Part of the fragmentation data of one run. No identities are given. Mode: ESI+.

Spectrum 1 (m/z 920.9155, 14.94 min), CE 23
mz_values <- c(102.1277, 147.9176, 565.7303, 253.8918, 165.9172)
intensity_values <- c(100, 7, 6, 6, 5)

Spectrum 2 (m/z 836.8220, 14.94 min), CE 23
mz_values <- c(369.3523, 836.8342, 410.9832, 517.3176, 94.9886, 150.0944, 581.9747, 433.4540)
intensity_values <- c(100, 27, 17, 17, 16, 16, 16, 15)

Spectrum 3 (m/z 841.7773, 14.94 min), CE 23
mz_values <- c(841.7769, 473.4332, 275.7229, 450.9321, 134.9349, 835.6976, 222.9770)
intensity_values <- c(100, 18, 1, 1, 1, 1, 1)

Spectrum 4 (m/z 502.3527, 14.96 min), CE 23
mz_values <- c(299.0611, 98.9240, 281.0510, 415.0363, 69.0375, 121.0353, 384.2155, 387.3258, 403.8023)
intensity_values <- c(100, 97, 96, 93, 83, 83, 80, 80, 79)

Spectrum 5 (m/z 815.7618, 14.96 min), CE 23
mz_values <- c(815.7621, 447.4166, 184.0741, 488.2027, 192.1772, 767.2755, 199.9452, 240.8038, 282.9132)
intensity_values <- c(100, 22, 6, 5, 5, 5, 5, 4, 4)

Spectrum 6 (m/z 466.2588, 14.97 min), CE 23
mz_values <- c(255.9706, 361.7413, 334.1795, 83.0894)
intensity_values <- c(100, 93, 79, 78)

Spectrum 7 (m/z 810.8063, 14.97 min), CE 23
mz_values <- c(102.1278, 202.0656, 154.6268, 147.3406, 94.3670, 115.8345, 120.3061, 107.6306)
intensity_values <- c(100, 56, 32, 32, 31, 31, 31, 30)

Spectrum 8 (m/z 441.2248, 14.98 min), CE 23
mz_values <- c(441.2245, 441.2974)
intensity_values <- c(100, 8)

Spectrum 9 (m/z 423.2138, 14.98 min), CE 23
mz_values <- c(423.2139, 89.0596, 133.0858, 378.2452, 265.1332, 286.2810, 319.9990, 164.9655, 238.8949)
intensity_values <- c(100, 2, 1, 1, 1, 1, 1, 1, 1)

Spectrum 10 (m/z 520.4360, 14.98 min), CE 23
mz_values <- c(148.8440, 249.0800, 245.8257, 382.8494, 364.0319, 77.0114)
intensity_values <- c(100, 86, 78, 76, 75, 71)

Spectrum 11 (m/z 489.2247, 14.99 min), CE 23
mz_values <- c(489.2249, 433.2509, 78.9511, 377.1867, 215.9481, 134.9149, 400.9863, 222.0623, 211.9260, 69.8817, 124.9062)
intensity_values <- c(100, 2, 1, 1, 1, 1, 1, 1, 1, 1, 1)

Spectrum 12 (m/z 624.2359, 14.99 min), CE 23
mz_values <- c(584.4310, 373.9357, 561.4285, 311.1817, 161.8376, 581.9236, 261.2918, 250.2698, 328.3405, 550.4920, 136.0921, 516.4493, 97.1306)
intensity_values <- c(100, 98, 91, 90, 89, 88, 86, 82, 82, 79, 79, 78, 76)

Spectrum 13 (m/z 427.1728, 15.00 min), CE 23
mz_values <- c(427.1724, 67.9142, 153.0688, 98.8786)
intensity_values <- c(100, 2, 2, 2)

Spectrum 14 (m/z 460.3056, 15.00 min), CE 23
mz_values <- c(132.9968, 65.9768, 52.1455, 224.4771, 114.1426, 225.6469, 58.5314, 82.3692, 150.3685, 57.3381)
intensity_values <- c(100, 96, 95, 94, 92, 88, 88, 84, 82, 82)

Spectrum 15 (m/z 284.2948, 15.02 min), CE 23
mz_values <- c(284.2946)
intensity_values <- c(100)

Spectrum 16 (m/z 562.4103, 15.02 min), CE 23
mz_values <- c(464.9174, 302.2874, 188.0273, 109.0169, 256.1696, 264.0027, 183.9387)
intensity_values <- c(100, 95, 91, 91, 88, 82, 82)

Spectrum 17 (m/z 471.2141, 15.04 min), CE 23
mz_values <- c(471.2141, 237.1335, 142.1031, 391.8036, 433.9140)
intensity_values <- c(100, 4, 3, 3, 2)

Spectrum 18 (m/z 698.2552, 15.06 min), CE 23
mz_values <- c(102.1276, 369.1210, 509.4567, 537.4886, 221.0847, 295.1030, 481.4245, 239.0954, 299.0609, 425.3653, 137.9376, 180.0461, 397.3319, 520.8293, 332.6688, 461.3251, 139.0201)
intensity_values <- c(100, 47, 42, 42, 32, 28, 23, 23, 17, 17, 17, 16, 16, 15, 15, 15, 13)

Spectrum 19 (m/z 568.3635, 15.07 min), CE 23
mz_values <- c(483.2719, 338.1801, 318.8309, 131.8223, 131.0959)
intensity_values <- c(100, 31, 30, 28, 26)

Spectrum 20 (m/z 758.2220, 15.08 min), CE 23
mz_values <- c(299.0618, 503.1072, 429.0889, 359.0290, 355.0697, 415.0365, 281.0508, 239.0950, 221.0842, 149.0451, 341.0193, 167.0558, 225.0432, 184.0736, 295.1023, 758.2234, 102.1278, 574.4634, 344.9780, 688.5048, 426.6693)
intensity_values <- c(100, 52, 48, 43, 39, 34, 27, 18, 18, 13, 9, 9, 8, 8, 7, 5, 4, 4, 4, 3, 3)

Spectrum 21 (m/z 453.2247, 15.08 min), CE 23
mz_values <- c(453.2242, 81.0699, 155.1432, 71.0854, 183.1745, 99.0803, 78.9664)
intensity_values <- c(100, 8, 6, 5, 4, 4, 3)

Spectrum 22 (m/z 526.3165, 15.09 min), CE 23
mz_values <- c(441.2236, 327.1996, 266.7299, 204.9543, 118.9085, 398.6767, 92.0638)
intensity_values <- c(100, 29, 19, 19, 18, 18, 17)

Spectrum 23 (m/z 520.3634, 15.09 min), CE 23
mz_values <- c(143.0551, 85.9631, 285.0627, 59.9727, 187.1138, 487.7831, 199.1008, 78.9922)
intensity_values <- c(100, 98, 90, 89, 87, 85, 81, 80)

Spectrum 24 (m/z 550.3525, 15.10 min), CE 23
mz_values <- c(243.2195, 103.3325, 461.9532, 118.6929, 192.2579, 95.2141, 290.4366, 214.4587, 419.6159)
intensity_values <- c(100, 99, 93, 88, 84, 83, 83, 82, 78)

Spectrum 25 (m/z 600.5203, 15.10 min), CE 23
mz_values <- c(237.1210, 533.1107, 71.0181, 133.0862, 254.8418, 295.1443, 127.0297, 190.2413)
intensity_values <- c(100, 81, 81, 80, 75, 73, 68, 67)

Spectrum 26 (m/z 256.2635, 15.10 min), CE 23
mz_values <- c(256.2632, 256.1860)
intensity_values <- c(100, 1)

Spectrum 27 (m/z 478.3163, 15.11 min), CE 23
mz_values <- c(445.7668, 235.2061, 114.0386, 90.8922, 149.9375, 77.0273, 86.0955)
intensity_values <- c(100, 90, 86, 86, 84, 82, 80)

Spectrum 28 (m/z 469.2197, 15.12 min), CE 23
mz_values <- c(469.2198, 195.9296, 462.0648)
intensity_values <- c(100, 3, 3)

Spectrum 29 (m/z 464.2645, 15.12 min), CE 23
mz_values <- c(65.9500, 271.1760, 449.2668, 300.0840, 373.1129)
intensity_values <- c(100, 94, 88, 86, 78)

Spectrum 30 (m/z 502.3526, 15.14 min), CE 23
mz_values <- c(299.0625, 167.0557, 502.3520, 281.0525, 278.3456)
intensity_values <- c(100, 63, 57, 55, 52)

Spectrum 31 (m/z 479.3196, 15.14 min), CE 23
mz_values <- c(205.9773, 248.2809, 108.9716, 324.3031)
intensity_values <- c(100, 96, 91, 89)

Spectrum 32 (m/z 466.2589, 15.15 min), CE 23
mz_values <- c(381.1684, 265.7163, 129.1481, 177.8663, 116.9449, 276.2678)
intensity_values <- c(100, 63, 59, 56, 54, 54)

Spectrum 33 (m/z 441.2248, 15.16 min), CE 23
mz_values <- c(441.2245, 441.2950, 441.1902)
intensity_values <- c(100, 9, 5)

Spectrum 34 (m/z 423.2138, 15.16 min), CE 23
mz_values <- c(423.2140, 89.0597, 183.0778, 134.8211)
intensity_values <- c(100, 2, 1, 1)

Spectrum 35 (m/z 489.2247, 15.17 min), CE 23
mz_values <- c(489.2250, 433.2505, 377.1885, 464.6571, 418.9937, 194.1093, 107.9086, 199.9319, 114.9334, 278.1858, 403.3777)
intensity_values <- c(100, 2, 1, 1, 1, 1, 1, 1, 1, 1, 1)

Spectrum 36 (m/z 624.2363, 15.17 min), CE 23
mz_values <- c(490.0289, 92.0183, 252.0450, 246.2855, 539.2928, 207.0388, 524.9005, 83.9590, 95.0046)
intensity_values <- c(100, 100, 97, 95, 93, 85, 81, 79, 79)

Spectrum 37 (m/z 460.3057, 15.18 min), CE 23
mz_values <- c(202.0889, 91.1129, 183.0287, 118.9029, 330.3071, 447.9191)
intensity_values <- c(100, 55, 54, 52, 48, 46)

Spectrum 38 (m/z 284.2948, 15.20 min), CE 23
mz_values <- c(284.2946)
intensity_values <- c(100)

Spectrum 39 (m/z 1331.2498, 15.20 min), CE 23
mz_values <- c(149.1328, 163.1481, 147.1172, 536.1978, 147.1619, 351.2251, 152.9122, 231.0890, 163.8523)
intensity_values <- c(100, 100, 79, 59, 58, 55, 54, 53, 52)

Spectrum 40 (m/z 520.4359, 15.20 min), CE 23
mz_values <- c(245.0037, 123.1570, 111.8762, 240.7857, 310.0114, 108.0131)
intensity_values <- c(100, 100, 99, 97, 94, 87)

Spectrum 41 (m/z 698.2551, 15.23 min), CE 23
mz_values <- c(102.1277, 295.1032, 369.1221, 509.4573, 239.0954, 221.0848, 662.7194, 537.4860, 418.9162, 512.1079)
intensity_values <- c(100, 56, 37, 36, 33, 27, 22, 20, 17, 16)

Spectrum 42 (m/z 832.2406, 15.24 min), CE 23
mz_values <- c(355.0696, 299.0627, 415.0383, 239.0951, 202.0886, 221.0847, 281.0506, 359.0273, 503.1084, 429.0879, 295.1038, 193.0105)
intensity_values <- c(100, 24, 17, 12, 12, 12, 12, 11, 11, 10, 7, 6)

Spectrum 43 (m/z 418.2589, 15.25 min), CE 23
mz_values <- c(418.2583, 331.8083, 145.9770, 149.8483)
intensity_values <- c(100, 59, 58, 54)

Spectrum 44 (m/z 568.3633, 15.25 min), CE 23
mz_values <- c(483.2708, 224.9867, 302.0214, 331.6993, 100.9085, 506.9652, 551.9362)
intensity_values <- c(100, 28, 27, 26, 25, 25, 23)

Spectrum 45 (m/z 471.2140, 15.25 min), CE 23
mz_values <- c(471.2142, 202.0657, 53.9238, 149.8461, 52.0564, 222.0341, 190.8341)
intensity_values <- c(100, 6, 3, 3, 3, 2, 2)

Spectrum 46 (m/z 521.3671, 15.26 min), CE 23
mz_values <- c(504.9175, 453.2240, 79.1082, 227.2345, 341.3186)
intensity_values <- c(100, 87, 80, 80, 80)

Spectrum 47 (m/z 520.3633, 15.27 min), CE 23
mz_values <- c(385.5696, 67.4891, 362.0523, 186.2642, 65.5920, 79.3557, 129.4409, 66.7184, 214.2278, 62.9164, 168.6426, 67.4104)
intensity_values <- c(100, 93, 88, 86, 84, 84, 83, 82, 82, 81, 81, 75)

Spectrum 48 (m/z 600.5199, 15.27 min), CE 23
mz_values <- c(415.2558, 245.0482, 573.5640, 224.2520, 100.1346, 95.9565, 391.4605, 501.9319, 247.9104)
intensity_values <- c(100, 73, 70, 66, 66, 65, 63, 63, 63)

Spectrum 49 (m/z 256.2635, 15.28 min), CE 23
mz_values <- c(256.2633, 256.1857)
intensity_values <- c(100, 1)

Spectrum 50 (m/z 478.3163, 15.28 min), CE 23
mz_values <- c(202.0653, 389.8755, 371.0551, 270.1788, 260.0483, 129.8342, 156.0576)
intensity_values <- c(100, 50, 49, 49, 49, 46, 44)

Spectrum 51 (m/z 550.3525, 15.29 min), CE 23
mz_values <- c(77.8887, 326.2099, 195.1508, 373.7370)
intensity_values <- c(100, 99, 93, 82)

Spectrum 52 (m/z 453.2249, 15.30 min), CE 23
mz_values <- c(453.2246, 81.0698, 57.0698, 183.1741, 71.0855, 155.1428, 85.1013, 95.0853, 378.8759, 308.9934, 431.9251, 278.8659)
intensity_values <- c(100, 7, 6, 6, 5, 4, 4, 4, 3, 3, 3, 3)

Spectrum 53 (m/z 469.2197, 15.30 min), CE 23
mz_values <- c(469.2194, 202.0657, 296.7610, 189.8305, 360.6730, 155.1939, 89.8671)
intensity_values <- c(100, 4, 3, 2, 2, 2, 2)

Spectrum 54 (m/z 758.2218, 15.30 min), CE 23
mz_values <- c(299.0617, 429.0887, 503.1066, 355.0708, 359.0287, 415.0363, 281.0509, 221.0847, 239.0955, 225.0436, 149.0451, 341.0197, 167.0553, 295.1042, 758.2221, 184.0733, 602.2595, 369.1224, 450.1289, 237.1574, 235.2318, 192.8221)
intensity_values <- c(100, 70, 55, 40, 38, 36, 36, 14, 12, 10, 10, 10, 9, 6, 5, 5, 5, 4, 4, 3, 3, 3)

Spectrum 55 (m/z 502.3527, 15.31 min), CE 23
mz_values <- c(299.0619, 415.0364, 268.2616, 281.0508, 318.0476, 436.5362, 441.5124)
intensity_values <- c(100, 90, 75, 68, 60, 55, 54)

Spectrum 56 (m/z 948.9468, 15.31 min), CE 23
mz_values <- c(102.1277, 679.7805, 895.9156, 915.5557, 130.1422, 284.9791)
intensity_values <- c(100, 11, 10, 9, 8, 8)

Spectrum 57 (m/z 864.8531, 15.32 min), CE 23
mz_values <- c(369.3514, 864.8654, 438.2321, 399.9699, 555.1510, 374.7762, 410.6741, 181.9541)
intensity_values <- c(100, 29, 16, 15, 15, 15, 15, 14)

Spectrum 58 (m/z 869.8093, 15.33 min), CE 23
mz_values <- c(869.8089, 501.4624, 638.2138, 709.2891, 636.5090, 247.8862, 166.8142, 607.1039, 468.0056)
intensity_values <- c(100, 16, 2, 2, 2, 2, 2, 2, 2)

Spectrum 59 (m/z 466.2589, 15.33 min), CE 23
mz_values <- c(381.1691, 449.0379, 104.9601, 83.0014, 61.9507, 99.9658)
intensity_values <- c(100, 88, 84, 82, 78, 76)

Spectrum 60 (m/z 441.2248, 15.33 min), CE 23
mz_values <- c(441.2245, 441.2971, 441.1909)
intensity_values <- c(100, 8, 4)

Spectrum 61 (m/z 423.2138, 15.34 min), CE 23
mz_values <- c(423.2139, 133.0857, 89.0596, 176.9783, 161.8793, 296.7768, 110.1269, 350.4271, 103.9078, 81.0992, 79.9457, 247.9474)
intensity_values <- c(100, 2, 2, 1, 1, 1, 1, 1, 1, 1, 1, 1)

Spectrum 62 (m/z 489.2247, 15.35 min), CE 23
mz_values <- c(489.2245, 433.2514, 377.1882, 197.1654, 167.0007)
intensity_values <- c(100, 2, 1, 1, 1)

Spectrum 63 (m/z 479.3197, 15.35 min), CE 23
mz_values <- c(161.9764, 162.0587, 348.3300, 210.7930)
intensity_values <- c(100, 90, 89, 86)

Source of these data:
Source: Homo sapiens
Instrument: Thermo Orbitrap Exploris 240
Preparation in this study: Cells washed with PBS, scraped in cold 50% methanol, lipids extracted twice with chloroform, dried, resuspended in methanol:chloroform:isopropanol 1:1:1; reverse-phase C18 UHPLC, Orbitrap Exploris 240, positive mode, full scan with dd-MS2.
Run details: treatment: HCMV infection (TB40/E-GFP); strain: HFF-hTERT fibroblasts; material: cultured fibroblast cells; time: 72 hours post infection; sample source: Primary human fibroblast cells (HFF)
Data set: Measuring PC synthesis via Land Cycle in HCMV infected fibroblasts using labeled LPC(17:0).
